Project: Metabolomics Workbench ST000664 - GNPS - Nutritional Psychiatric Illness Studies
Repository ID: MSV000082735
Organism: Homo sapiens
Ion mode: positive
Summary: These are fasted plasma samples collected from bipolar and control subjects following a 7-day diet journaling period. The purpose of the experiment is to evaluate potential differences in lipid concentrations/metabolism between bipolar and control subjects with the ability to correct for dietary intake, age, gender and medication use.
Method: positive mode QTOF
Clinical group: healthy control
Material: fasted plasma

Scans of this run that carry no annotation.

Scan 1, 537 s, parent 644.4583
up to 5%: 627.5798
5 to 20%: 341.3042; 342.3079; 343.3110; 607.5633; 608.5660
over 50%: 609.5671

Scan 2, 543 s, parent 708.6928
up to 5%: 409.3333; 411.3455; 437.3620; 463.3736; 575.4955; 603.5351; 632.6312; 648.5550; 649.5687; 650.6407
5 to 20%: 59.0632; 435.3429; 549.4833
over 50%: 708.6901

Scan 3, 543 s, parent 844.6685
up to 5%: 185.0767; 218.0225; 648.5599; 649.5641; 784.4738; 826.7091; 842.0478
5 to 20%: 116.9684; 217.0171; 632.6261; 650.5563
20 to 50%: 184.0729; 786.5945
over 50%: 195.0359

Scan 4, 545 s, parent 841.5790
up to 5%: 184.0731
over 50%: 217.0177; 647.5543; 841.5812

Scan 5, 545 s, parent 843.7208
up to 5%: 195.0348; 218.0208; 429.3737; 647.5601; 648.5546; 783.4851; 785.5856; 825.7206
5 to 20%: 184.0731; 217.0176; 649.5605
over 50%: 843.7234

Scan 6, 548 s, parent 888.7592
up to 5%: 571.4705; 590.4849; 601.5096; 835.7167; 871.7222
5 to 20%: 573.4850; 575.5012; 591.4854; 597.4836; 599.4998; 828.5289; 830.6946
over 50%: 853.7214; 888.7505

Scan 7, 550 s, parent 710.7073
up to 5%: 264.2699; 411.3423; 439.3747; 465.3872; 493.4267; 521.4580; 634.6310; 647.6407; 652.6420; 652.6634; 675.5920; 675.6218
5 to 20%: 59.0628
over 50%: 710.7061

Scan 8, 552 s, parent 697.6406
up to 5%: 339.2866; 340.2871; 342.3117; 369.3501; 370.3540; 580.5331; 652.6532; 662.5928; 662.6183; 679.6704; 680.4437
5 to 20%: 59.0633; 582.5414
over 50%: 697.6335

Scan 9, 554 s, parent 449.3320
up to 5%: 197.0408; 240.0304; 255.0888; 306.9410; 391.0790; 419.3137
5 to 20%: 116.9709; 195.0354; 254.0985; 255.0076; 255.1569; 373.0591
over 50%: 59.0627; 449.3364

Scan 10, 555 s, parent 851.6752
up to 5%: 59.0631; 184.0744; 552.4988; 578.5255; 645.4858; 792.5966; 792.6256; 800.6370; 816.6467; 834.6790; 848.9354
5 to 20%: 195.0340; 681.6185
over 50%: 851.6809

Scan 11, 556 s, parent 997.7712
up to 5%: 307.2991; 446.3713; 503.4145; 504.4297; 803.5909; 937.5735
5 to 20%: 430.3778; 488.4277
20 to 50%: 445.3635
over 50%: 429.3703; 997.7673

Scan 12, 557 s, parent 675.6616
up to 5%: 281.2840; 638.5749; 641.6893; 641.9188; 642.0670; 642.6674
5 to 20%: 642.2832; 642.4800; 658.6340; 675.6564
20 to 50%: 360.3499
over 50%: 640.6222

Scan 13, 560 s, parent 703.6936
up to 5%: 195.0415; 343.2658; 344.2635; 422.3284; 615.4681; 640.6188; 640.6348; 701.3831
5 to 20%: 184.0739
over 50%: 703.6902

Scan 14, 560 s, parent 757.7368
up to 5%: 184.0738; 355.2533; 356.2659; 397.2865; 637.5413; 696.5916; 715.6068; 755.2884
5 to 20%: 337.2406; 338.2473
20 to 50%: 100.1132; 697.5841
over 50%: 675.5854; 757.7329

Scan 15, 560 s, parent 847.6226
up to 5%: 116.9677; 830.6390
5 to 20%: 680.6141
over 50%: 195.0361

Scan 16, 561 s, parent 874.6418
up to 5%: 575.5087; 577.5093; 601.5173
20 to 50%: 217.0183
over 50%: 680.6166; 874.6455

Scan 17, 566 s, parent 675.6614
up to 5%: 658.6370
5 to 20%: 360.3507; 675.6594
over 50%: 640.6243

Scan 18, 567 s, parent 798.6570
up to 5%: 161.1312; 217.0173; 499.3745; 527.4031; 605.0757
5 to 20%: 411.0446; 501.3907; 525.3902
over 50%: 575.4988; 798.6530

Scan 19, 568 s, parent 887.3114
up to 5%: 237.0866; 575.4843; 690.6068; 827.5263; 839.6373
5 to 20%: 59.0635; 429.3684; 575.5116; 576.4976; 576.5186; 601.4879; 805.6144; 870.7229
over 50%: 887.3113

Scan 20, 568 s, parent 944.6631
up to 5%: 267.2647; 389.1408; 689.6018
5 to 20%: 427.2517; 471.2203; 483.3842; 553.2999; 625.4681; 909.6315; 927.6345; 927.6681
20 to 50%: 341.3050; 359.3152
over 50%: 569.3297

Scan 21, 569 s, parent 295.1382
up to 5%: 152.9898; 295.1414
5 to 20%: 134.9794
20 to 50%: 116.9684
over 50%: 195.0363; 237.0842

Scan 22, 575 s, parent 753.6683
up to 5%: 60.0682; 369.3757; 454.3871; 496.4604; 508.4533; 550.4874; 551.4928; 675.8189
5 to 20%: 59.0642
over 50%: 753.6637

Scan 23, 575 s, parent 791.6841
up to 5%: 184.0722; 492.4078; 493.4095; 494.4403; 519.4250; 519.4507; 521.4472; 546.4714; 548.4694; 773.5694
5 to 20%: 59.0641; 520.4362; 606.5518
over 50%: 791.6884

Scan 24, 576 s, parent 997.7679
up to 5%: 167.0698; 289.2914; 307.2956; 403.3524; 428.3579; 485.4012; 939.7480
5 to 20%: 429.3703; 503.4174; 921.7064; 939.7109
20 to 50%: 446.3724
over 50%: 445.3641; 997.7711

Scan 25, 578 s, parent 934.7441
up to 5%: 253.0863; 337.2713; 339.2881; 589.4793; 599.5034; 613.4738; 621.4880; 899.6981
5 to 20%: 625.5154; 647.4932; 649.5117; 917.7174
20 to 50%: 623.4965
over 50%: 934.7401

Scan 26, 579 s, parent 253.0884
up to 5%: 88.9381; 114.9529; 152.9875
5 to 20%: 134.9777; 253.0897
20 to 50%: 59.0632
over 50%: 116.9684; 195.0361

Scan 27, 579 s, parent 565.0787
up to 5%: 116.9679; 310.9964; 353.0500
5 to 20%: 329.0054; 565.0778
20 to 50%: 195.0351
over 50%: 371.0520

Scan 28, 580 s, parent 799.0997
up to 5%: 393.0369; 587.0582
5 to 20%: 799.0972
20 to 50%: 605.0667
over 50%: 217.0175; 411.0438

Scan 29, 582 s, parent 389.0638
up to 5%: 134.9790
5 to 20%: 371.0547; 389.0657
20 to 50%: 116.9683
over 50%: 195.0366

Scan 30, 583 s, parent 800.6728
up to 5%: 161.1323; 184.0719; 520.5018; 742.5638
5 to 20%: 501.3912
20 to 50%: 527.4034
over 50%: 577.5132; 800.6675

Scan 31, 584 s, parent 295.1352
up to 5%: 152.9905; 295.1349
5 to 20%: 134.9790
over 50%: 116.9685; 195.0363; 237.0835

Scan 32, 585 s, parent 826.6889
up to 5%: 161.1328; 525.3908; 529.4153; 543.4697; 544.4993; 577.5122; 599.4983; 625.5149; 809.6713; 809.7108
5 to 20%: 527.4068; 821.6650
20 to 50%: 603.5276
over 50%: 826.6840

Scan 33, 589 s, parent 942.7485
up to 5%: 203.1781; 269.2269; 311.2431; 337.2715; 599.4944; 649.5112; 671.4944
5 to 20%: 597.4825; 621.4807; 623.4973; 645.4804; 647.4962; 925.7177
over 50%: 942.7449

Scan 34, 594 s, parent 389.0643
up to 5%: 134.9783
5 to 20%: 371.0545; 389.0619
20 to 50%: 116.9683
over 50%: 195.0362

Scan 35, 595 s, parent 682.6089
up to 5%: 147.1185; 161.1312; 215.1794; 243.2102; 259.2405; 279.2306; 647.5703; 665.4513; 665.5782
5 to 20%: 297.2439; 385.3434
20 to 50%: 367.3340
over 50%: 369.3495; 682.6055

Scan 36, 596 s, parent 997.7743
up to 5%: 184.0701; 430.3776; 487.4290; 761.5602; 824.6805
5 to 20%: 196.0382; 445.3662
20 to 50%: 195.0350
over 50%: 429.3701; 997.7673

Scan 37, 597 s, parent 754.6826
up to 5%: 453.3935; 467.4088; 565.5097; 565.5377; 571.4619; 579.5300; 731.6698
5 to 20%: 523.4699; 537.4834; 551.4965
20 to 50%: 481.4225; 495.4362; 509.4543
over 50%: 754.6807

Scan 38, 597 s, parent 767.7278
5 to 20%: 59.0633; 467.4032; 495.4389
20 to 50%: 468.4068; 496.4373; 521.4529; 524.4736; 550.4882; 551.5026; 578.5178
over 50%: 493.4218; 494.4278; 522.4597; 552.5048

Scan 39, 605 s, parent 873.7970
5 to 20%: 572.4711; 598.4852; 838.7230
20 to 50%: 573.4769; 578.5084; 601.5056; 602.5081
over 50%: 574.4850; 575.4910; 576.4963; 577.5051; 599.4916; 600.4963; 856.7310

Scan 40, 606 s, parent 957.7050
up to 5%: 799.6712; 899.6956
20 to 50%: 957.7056
over 50%: 875.7013

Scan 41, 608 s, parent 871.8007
5 to 20%: 602.5184; 836.7155
20 to 50%: 549.4844; 572.4721; 575.4999; 597.4848; 599.5001
over 50%: 550.4882; 573.4841; 574.4875; 576.5028; 598.4877; 600.5024; 854.7257

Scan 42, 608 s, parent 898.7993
5 to 20%: 574.4859; 575.4951; 576.5037; 577.5078; 597.4819; 625.5081; 863.7318
20 to 50%: 598.4874; 602.5175; 603.5223
over 50%: 599.4951; 600.5035; 601.5070; 881.7431

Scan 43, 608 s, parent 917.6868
up to 5%: 576.5013; 578.5212; 599.5089; 601.5179; 603.5353; 604.5486; 605.5332; 606.5358; 899.8403; 900.6791; 900.7804
5 to 20%: 602.5187; 901.7202
over 50%: 917.6913

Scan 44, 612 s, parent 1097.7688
up to 5%: 116.9656; 268.9956; 651.5351; 723.5350; 854.7070; 902.7560; 927.7322
5 to 20%: 851.6885; 851.7245; 902.7056
over 50%: 195.0357; 903.7230; 1097.7605

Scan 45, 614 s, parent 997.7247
up to 5%: 116.9702; 599.5024; 623.4918; 696.5005; 980.6754
5 to 20%: 649.5169; 698.5143; 877.7166; 937.7202; 980.7619
20 to 50%: 650.5175; 651.5296
over 50%: 195.0361; 652.5330

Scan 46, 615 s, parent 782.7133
up to 5%: 239.2416; 481.4290; 565.5009; 565.5242; 599.5046; 723.4819; 780.0621
5 to 20%: 495.4352; 551.5001
20 to 50%: 523.4690; 537.4822
over 50%: 184.0741; 509.4526; 782.7177

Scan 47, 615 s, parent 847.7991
5 to 20%: 551.4993; 552.5042; 578.5186
20 to 50%: 547.4689; 601.5151; 602.5187; 830.7255
over 50%: 548.4725; 549.4841; 550.4865; 573.4843; 574.4871; 575.4988; 576.5017

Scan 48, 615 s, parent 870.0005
5 to 20%: 264.2634; 313.2726; 524.5034; 549.4999; 573.4836; 575.5018; 577.5126; 852.7173
20 to 50%: 596.4896; 597.4850; 601.5051; 811.6096
over 50%: 851.6903; 851.7264

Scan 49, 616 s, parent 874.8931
5 to 20%: 573.4843; 578.5177; 579.5208; 839.7324
20 to 50%: 574.4871; 599.4992; 602.5183; 603.5214
over 50%: 575.4948; 576.5010; 577.5043; 600.5018; 601.5052; 857.7413

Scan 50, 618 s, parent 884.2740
5 to 20%: 575.4952; 580.8260; 581.8306; 586.5966; 587.4966; 599.5099; 611.8777; 625.5195
20 to 50%: 579.8223; 599.4922; 611.5084
over 50%: 563.4979; 866.8256; 884.2783

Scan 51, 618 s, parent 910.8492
5 to 20%: 563.5007; 575.5016; 599.4976; 612.6045; 613.5154; 623.4979; 637.5170
20 to 50%: 577.5122; 601.5124; 611.4953; 625.5164; 893.7553
over 50%: 589.5153; 892.8419

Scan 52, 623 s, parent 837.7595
up to 5%: 59.0638; 521.4501; 537.4791; 538.4759; 555.4963; 563.4952; 564.4970; 578.5112; 579.5283
5 to 20%: 523.4678; 549.4819; 551.4970; 577.5133
over 50%: 837.7521

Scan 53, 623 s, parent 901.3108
5 to 20%: 599.4985; 884.7661
20 to 50%: 577.5127; 596.8510; 600.5015; 602.5148; 603.5238; 626.5165; 627.5223; 883.7580
over 50%: 578.5186; 579.5206; 601.5077; 901.3121

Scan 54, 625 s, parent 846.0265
5 to 20%: 184.0713; 546.5562; 573.5178; 601.5020; 601.5494; 787.5911; 828.7400; 828.8294
20 to 50%: 369.3498; 551.5008
over 50%: 547.4672; 549.4829; 573.4849; 575.5025

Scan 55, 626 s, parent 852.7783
up to 5%: 550.4899; 555.5136; 606.5396
5 to 20%: 551.4916; 552.4978; 553.5029; 554.5104; 576.5033; 577.5063; 579.5159; 580.5255; 581.5311
20 to 50%: 578.5089
over 50%: 852.7770

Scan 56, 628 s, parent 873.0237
up to 5%: 263.2357; 287.2375; 313.2729; 549.4828; 603.5338; 837.7268
5 to 20%: 577.5157
20 to 50%: 551.5004; 573.4834; 601.5155; 855.7349
over 50%: 575.4997; 599.4992

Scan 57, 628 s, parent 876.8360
up to 5%: 263.2376
5 to 20%: 604.5354; 605.5381; 841.7507; 873.9688
20 to 50%: 575.5002; 601.5161; 859.7607
over 50%: 576.5031; 577.5069; 578.5182; 579.5212; 602.5187; 603.5215

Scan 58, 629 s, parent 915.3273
up to 5%: 59.0634; 614.8918
5 to 20%: 609.8611; 613.8876
20 to 50%: 612.8820
over 50%: 610.8696; 611.8757; 915.3254

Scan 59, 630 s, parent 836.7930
up to 5%: 535.4700
5 to 20%: 549.4852; 565.5162; 591.5311
20 to 50%: 551.5001
over 50%: 537.4849; 563.5003; 577.5160

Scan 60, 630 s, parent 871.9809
5 to 20%: 184.0745; 573.4729; 576.4984; 813.6739
20 to 50%: 551.5045; 572.5786; 599.5008; 601.5208; 854.8156
over 50%: 537.4920; 563.5018; 574.5881; 575.4967; 577.5219

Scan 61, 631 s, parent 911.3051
up to 5%: 565.5039; 605.8381; 612.8809; 613.8849
5 to 20%: 606.8413; 609.8625; 610.8671; 611.8740
20 to 50%: 607.8498; 608.8577
over 50%: 911.3006

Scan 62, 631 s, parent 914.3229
up to 5%: 608.8564; 614.8896; 895.8608
5 to 20%: 612.8807; 613.8831
20 to 50%: 609.8624; 610.8694; 611.8751
over 50%: 914.3198

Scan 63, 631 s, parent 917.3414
5 to 20%: 611.8747; 614.8898
over 50%: 612.8799; 613.8874; 917.3359

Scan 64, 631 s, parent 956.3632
up to 5%: 100.1133; 601.5036; 762.5837; 922.3146; 939.8220; 953.7974
5 to 20%: 59.0631
over 50%: 956.3500

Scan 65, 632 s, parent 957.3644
up to 5%: 100.1135; 954.2812
5 to 20%: 59.0632
over 50%: 957.3586

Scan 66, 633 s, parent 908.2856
5 to 20%: 603.8210; 604.8221; 605.5363; 605.8460; 606.8329; 606.8564; 607.8530; 608.8646; 609.8550; 623.4860; 625.5090
20 to 50%: 890.8795
over 50%: 905.7487; 908.2843

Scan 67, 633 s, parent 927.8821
5 to 20%: 602.5200; 626.5184; 629.5485; 892.7764
20 to 50%: 577.5164; 603.5318; 604.5348; 627.5314; 630.5505; 653.5480
over 50%: 578.5200; 628.5350; 654.5513; 910.7881

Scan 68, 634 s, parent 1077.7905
up to 5%: 116.9679
5 to 20%: 883.7549
over 50%: 195.0355; 1077.7941

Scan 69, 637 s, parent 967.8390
up to 5%: 59.0624; 603.5273; 884.7615; 885.7489; 907.7014; 950.8339; 964.7067
20 to 50%: 882.7527
over 50%: 967.8332

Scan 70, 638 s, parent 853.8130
up to 5%: 836.7645
5 to 20%: 551.5003; 577.5162
20 to 50%: 552.5027; 554.5085; 578.5184
over 50%: 553.5063; 579.5219; 580.5261

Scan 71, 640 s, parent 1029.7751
up to 5%: 116.9686; 144.0991; 604.5283; 655.5544; 679.5573; 881.7490; 969.7844; 1012.7002
5 to 20%: 196.0374; 577.5148; 653.5436; 908.7810
over 50%: 195.0356; 1029.7872

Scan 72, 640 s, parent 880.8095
up to 5%: 577.5131; 582.5366; 583.5502; 604.5336; 863.7874
5 to 20%: 578.5185; 581.5291; 605.5360; 606.5410; 607.5423
20 to 50%: 579.5204; 580.5256
over 50%: 880.8067

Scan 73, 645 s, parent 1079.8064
up to 5%: 116.9678; 184.0738; 907.7635; 907.7913
over 50%: 195.0350; 1079.8082

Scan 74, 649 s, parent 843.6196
up to 5%: 116.9678; 369.3497; 785.5883
20 to 50%: 843.6167
over 50%: 195.0359

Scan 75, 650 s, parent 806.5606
up to 5%: 319.1957; 379.2076; 379.2259; 535.4736; 563.5154; 601.4937; 623.5104; 747.4643; 747.4963; 748.5886
5 to 20%: 184.0733; 369.3502; 747.5618
over 50%: 806.5611

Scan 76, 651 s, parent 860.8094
up to 5%: 537.5237; 573.4898; 603.5192
5 to 20%: 565.5518; 589.5506; 601.5114
20 to 50%: 575.4988; 843.7697
over 50%: 561.5190; 563.5339; 587.5336

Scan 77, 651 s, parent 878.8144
up to 5%: 239.2360; 265.2513; 578.5185; 604.5338; 607.5569; 861.7816; 875.9791
5 to 20%: 551.4988
over 50%: 577.5125; 579.5272; 605.5429; 878.8053

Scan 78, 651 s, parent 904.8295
up to 5%: 339.2878; 575.4980; 579.5292; 633.5766
5 to 20%: 265.2520; 607.5556; 887.7975; 901.9171
over 50%: 577.5130; 603.5278; 605.5429; 631.5587; 904.8207

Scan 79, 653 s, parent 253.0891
up to 5%: 88.9376; 114.9530; 152.9882
5 to 20%: 134.9784; 253.0912
20 to 50%: 59.0634
over 50%: 116.9685; 195.0365

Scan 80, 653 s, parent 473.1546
up to 5%: 134.9793
5 to 20%: 116.9691; 279.0940; 473.1573
over 50%: 195.0359; 237.0828

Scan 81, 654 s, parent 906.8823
5 to 20%: 578.5178; 579.5219; 603.5305; 608.5648; 609.5682; 631.5616; 632.5660; 889.8057
20 to 50%: 577.5150; 633.5734
over 50%: 604.5346; 605.5405; 606.5499; 607.5538

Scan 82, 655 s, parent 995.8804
up to 5%: 59.0633; 674.5974; 697.5956; 935.7953; 937.8168
5 to 20%: 978.8577
over 50%: 910.7855

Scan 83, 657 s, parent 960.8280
up to 5%: 175.0746; 441.3702; 617.4470; 693.6458
5 to 20%: 415.3542; 645.5181
20 to 50%: 673.5135
over 50%: 737.6389; 943.7999; 960.8237

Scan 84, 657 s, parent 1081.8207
up to 5%: 116.9648; 184.0734; 370.3535; 371.3612; 887.3893; 923.8026; 977.8589; 1021.9785
5 to 20%: 369.3522
over 50%: 195.0359; 1081.8256

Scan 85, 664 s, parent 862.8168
up to 5%: 561.5262
5 to 20%: 575.4989; 577.5135; 591.5648; 603.5272; 845.7858
20 to 50%: 565.5501
over 50%: 563.5336; 589.5504; 862.8109

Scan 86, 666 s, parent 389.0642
up to 5%: 134.9791; 152.9899
5 to 20%: 371.0521; 389.0620
20 to 50%: 116.9688
over 50%: 195.0363

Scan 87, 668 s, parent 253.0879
up to 5%: 88.9381; 114.9551; 152.9887
5 to 20%: 134.9789; 253.0892
20 to 50%: 59.0635
over 50%: 116.9682; 195.0359

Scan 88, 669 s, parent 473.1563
up to 5%: 134.9780; 152.9906; 412.9648
5 to 20%: 116.9683; 279.0954; 473.1529
over 50%: 195.0355; 237.0819

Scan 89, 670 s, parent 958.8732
up to 5%: 573.4807; 577.5164; 629.5287; 631.5604; 657.5740; 687.6208; 941.8409
5 to 20%: 575.4952; 601.5130; 603.5306; 685.6039
20 to 50%: 659.5894; 661.6061
over 50%: 958.8707

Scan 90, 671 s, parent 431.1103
up to 5%: 134.9780
5 to 20%: 116.9680; 431.1089
over 50%: 195.0351; 237.0823

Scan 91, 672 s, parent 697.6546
up to 5%: 369.3550; 370.3416; 371.3564; 372.3575; 514.4517; 581.5389; 582.5149; 582.5605
5 to 20%: 580.5320; 582.5391
20 to 50%: 59.0627; 397.3809; 398.3837
over 50%: 697.6625
